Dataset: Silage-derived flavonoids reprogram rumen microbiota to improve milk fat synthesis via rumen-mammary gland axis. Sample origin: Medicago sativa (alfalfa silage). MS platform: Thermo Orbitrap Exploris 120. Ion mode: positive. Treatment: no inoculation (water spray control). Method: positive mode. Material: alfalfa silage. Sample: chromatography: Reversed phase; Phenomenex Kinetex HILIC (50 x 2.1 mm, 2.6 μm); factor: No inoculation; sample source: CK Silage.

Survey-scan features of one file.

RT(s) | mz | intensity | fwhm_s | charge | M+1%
154 | 317.1127 | 1.2e6 | 4 | - | -
154 | 556.2971 | 3.3e6 | 4 | 1 | 28
154 | 521.1870 | 2.6e6 | 3 | 1 | 27
154 | 405.1066 | 1.7e6 | 4 | - | -
154 | 298.0970 | 1.2e6 | 4 | - | -
155 | 342.2389 | 3.1e6 | 6 | 1 | 18
155 | 306.1913 | 3.1e6 | 5 | 1 | 13
155 | 227.1035 | 1.8e6 | 3 | - | -
155 | 138.0550 | 4.6e6 | 4 | - | -
155 | 285.1212 | 1.7e6 | 4 | - | -
155 | 265.1161 | 5.1e6 | 8 | - | -
155 | 215.1253 | 2.3e6 | 5 | - | -
155 | 416.2396 | 1.8e6 | 4 | - | -
156 | 261.1234 | 4.4e6 | 7 | - | -
156 | 334.1400 | 1.6e6 | 6 | - | -
156 | 211.1305 | 8.7e6 | 3 | 1 | 14
156 | 351.1585 | 7.3e6 | 5 | 1 | 17
156 | 153.1273 | 6.2e6 | 3 | 1 | 12
156 | 250.1299 | 4.0e6 | 4 | - | -
156 | 267.1203 | 3.3e6 | 8 | - | -
156 | 311.1467 | 3.2e6 | 16 | 1 | 15
156 | 597.1822 | 2.5e6 | 4 | 1 | 31
156 | 193.0860 | 1.7e6 | 4 | - | -
156 | 379.1981 | 1.5e6 | 3 | - | -
156 | 129.1103 | 1.3e6 | 6 | - | -
157 | 257.1861 | 4.6e6 | 3 | 1 | 14
157 | 197.0808 | 4.5e6 | 4 | 1 | 11
157 | 251.1141 | 1.6e6 | 3 | - | -
157 | 302.2076 | 1.5e6 | 4 | - | -
157 | 354.2388 | 1.8e6 | 3 | - | -
157 | 305.0632 | 1.5e6 | 10 | - | -
158 | 351.0688 | 5.4e6 | 5 | 1 | 16
158 | 179.1065 | 2.1e6 | 3 | - | -
158 | 236.1314 | 1.5e6 | 4 | - | -
158 | 234.1348 | 1.4e6 | 5 | - | -
158 | 171.1016 | 1.4e6 | 4 | - | -
158 | 224.1258 | 1.4e6 | 3 | - | -
158 | 249.1175 | 1.3e6 | 2 | - | -
158 | 225.1098 | 1.3e6 | 4 | - | -
158 | 179.0338 | 5.2e6 | 3 | 1 | 9
